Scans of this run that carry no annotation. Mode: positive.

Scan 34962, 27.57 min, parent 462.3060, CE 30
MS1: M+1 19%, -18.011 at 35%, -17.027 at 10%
mass_to_charge: [88.112, 102.128, 252.031, 352.069]
i: [1000, 677, 529, 392]

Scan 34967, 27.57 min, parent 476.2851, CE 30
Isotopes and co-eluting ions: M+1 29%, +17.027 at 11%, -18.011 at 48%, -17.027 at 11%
mass_to_charge: [59.060, 95.924, 134.076, 192.048]
i: [1000, 864, 880, 965]

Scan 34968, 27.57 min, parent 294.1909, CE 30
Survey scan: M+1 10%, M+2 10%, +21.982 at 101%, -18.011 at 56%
mass_to_charge: [52.680, 67.684, 87.868, 199.007, 214.267]
i: [789, 853, 723, 1000, 849]

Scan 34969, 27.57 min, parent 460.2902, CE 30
mass_to_charge: [59.060, 74.096, 88.112, 102.128, 119.085, 390.277, 441.164]
i: [543, 574, 1000, 523, 885, 444, 438]

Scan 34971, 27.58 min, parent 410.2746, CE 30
mass_to_charge: [97.065, 145.181, 165.015, 206.788]
i: [1000, 891, 884, 904]

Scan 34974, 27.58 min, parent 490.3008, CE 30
mass_to_charge: [59.060, 88.112, 123.081, 309.251, 403.020]
i: [753, 1000, 554, 443, 397]

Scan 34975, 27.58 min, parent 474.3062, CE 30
mass_to_charge: [59.061, 88.112, 97.065, 99.044, 102.128, 176.795, 358.158]
i: [374, 1000, 579, 411, 404, 363, 431]

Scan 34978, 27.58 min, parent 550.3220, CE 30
mass_to_charge: [59.060, 87.984, 92.893, 190.937]
i: [852, 730, 1000, 691]

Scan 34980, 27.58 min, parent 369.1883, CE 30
mass_to_charge: [63.966, 113.059, 123.081, 190.840, 369.190]
i: [740, 733, 930, 871, 1000]

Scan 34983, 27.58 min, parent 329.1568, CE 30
mass_to_charge: [65.027, 106.077, 126.101, 166.191, 238.161]
i: [738, 810, 698, 1000, 825]

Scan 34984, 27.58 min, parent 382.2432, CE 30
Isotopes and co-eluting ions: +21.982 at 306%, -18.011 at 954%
mass_to_charge: [160.085, 190.167, 193.811, 291.067]
i: [1000, 755, 812, 810]

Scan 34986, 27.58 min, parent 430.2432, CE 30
mass_to_charge: [70.089, 75.918, 88.112, 279.169, 296.285]
i: [457, 385, 1000, 380, 475]

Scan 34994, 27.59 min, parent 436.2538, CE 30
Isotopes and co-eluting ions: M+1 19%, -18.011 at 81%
mass_to_charge: [52.021, 52.981, 74.096, 97.065, 99.044, 174.003]
i: [863, 686, 1000, 675, 998, 675]

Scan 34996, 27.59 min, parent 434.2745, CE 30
mass_to_charge: [74.096, 88.112, 99.044, 109.065, 373.268]
i: [846, 1000, 482, 422, 337]

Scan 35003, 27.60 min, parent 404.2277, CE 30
mass_to_charge: [88.112, 97.065, 99.044, 106.054, 201.858]
i: [1000, 390, 563, 384, 385]

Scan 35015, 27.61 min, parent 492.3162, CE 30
mass_to_charge: [59.061, 59.913, 74.096, 88.112, 97.124, 109.064, 129.122, 147.034]
i: [721, 485, 1000, 629, 463, 457, 511, 510]

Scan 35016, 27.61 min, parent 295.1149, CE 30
mass_to_charge: [67.999, 295.116]
i: [253, 1000]

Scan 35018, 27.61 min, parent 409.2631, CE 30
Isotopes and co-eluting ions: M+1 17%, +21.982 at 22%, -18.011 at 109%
mass_to_charge: [50.066, 101.059, 123.080, 152.831, 236.159, 265.779]
i: [769, 1000, 848, 981, 808, 816]

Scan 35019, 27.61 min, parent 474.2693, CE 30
mass_to_charge: [59.060, 88.112, 184.985, 390.192]
i: [475, 1000, 465, 458]

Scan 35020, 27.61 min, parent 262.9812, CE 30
mass_to_charge: [104.992, 123.081, 132.138, 169.085, 202.984]
i: [1000, 336, 599, 335, 382]

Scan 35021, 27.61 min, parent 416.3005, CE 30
mass_to_charge: [61.807, 80.122, 88.112, 91.490, 141.055, 162.387, 218.729, 254.931]
i: [364, 319, 1000, 298, 439, 348, 315, 307]

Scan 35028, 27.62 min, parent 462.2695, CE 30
mass_to_charge: [70.076, 88.112, 93.026, 97.064, 98.132, 99.044, 121.003, 134.974, 353.664]
i: [879, 1000, 674, 690, 692, 882, 671, 792, 742]

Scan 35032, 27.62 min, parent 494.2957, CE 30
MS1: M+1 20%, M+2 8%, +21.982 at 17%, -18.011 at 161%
mass_to_charge: [57.850, 59.061, 91.779]
i: [928, 1000, 868]

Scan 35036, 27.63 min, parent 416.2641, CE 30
mass_to_charge: [61.384, 88.112, 119.489, 161.326, 186.080, 206.126]
i: [293, 1000, 320, 315, 278, 321]

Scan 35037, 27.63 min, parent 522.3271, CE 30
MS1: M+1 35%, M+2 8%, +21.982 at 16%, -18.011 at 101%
mass_to_charge: [59.060, 99.044, 115.076, 123.080, 206.101, 431.463]
i: [1000, 937, 896, 872, 731, 683]

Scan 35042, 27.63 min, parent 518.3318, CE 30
mass_to_charge: [59.060, 88.112, 148.102, 347.820, 451.841, 463.826]
i: [707, 1000, 527, 504, 539, 531]

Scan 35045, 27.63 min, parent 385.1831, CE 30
mass_to_charge: [97.064, 123.042, 145.919]
i: [1000, 750, 895]

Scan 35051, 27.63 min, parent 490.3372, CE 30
mass_to_charge: [58.038, 59.060, 62.886, 88.112, 123.080, 126.143, 395.756]
i: [521, 887, 513, 1000, 812, 479, 536]

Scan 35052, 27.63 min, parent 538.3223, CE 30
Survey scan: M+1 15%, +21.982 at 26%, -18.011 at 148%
mass_to_charge: [58.029, 103.907, 143.957, 195.168]
i: [1000, 887, 826, 944]

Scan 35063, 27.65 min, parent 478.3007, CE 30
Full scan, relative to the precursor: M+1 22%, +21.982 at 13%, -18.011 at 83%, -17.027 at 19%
mass_to_charge: [88.112, 99.044, 101.060, 113.059, 123.080, 248.037]
i: [773, 914, 791, 795, 1000, 731]

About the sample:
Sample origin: Caenorhabditis elegans
MS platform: Thermo Orbitrap ID-X Tribrid
Study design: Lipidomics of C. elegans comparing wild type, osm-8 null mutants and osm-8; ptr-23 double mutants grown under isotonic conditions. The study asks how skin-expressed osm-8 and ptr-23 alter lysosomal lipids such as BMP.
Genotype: osm-8(dr170) mutant
Medium: NGM plates with OP50, 51 mM NaCl
Material: whole worms (day 1 adults)
Time: day 1 adult
Method: positive mode lipidomics, C18
Project: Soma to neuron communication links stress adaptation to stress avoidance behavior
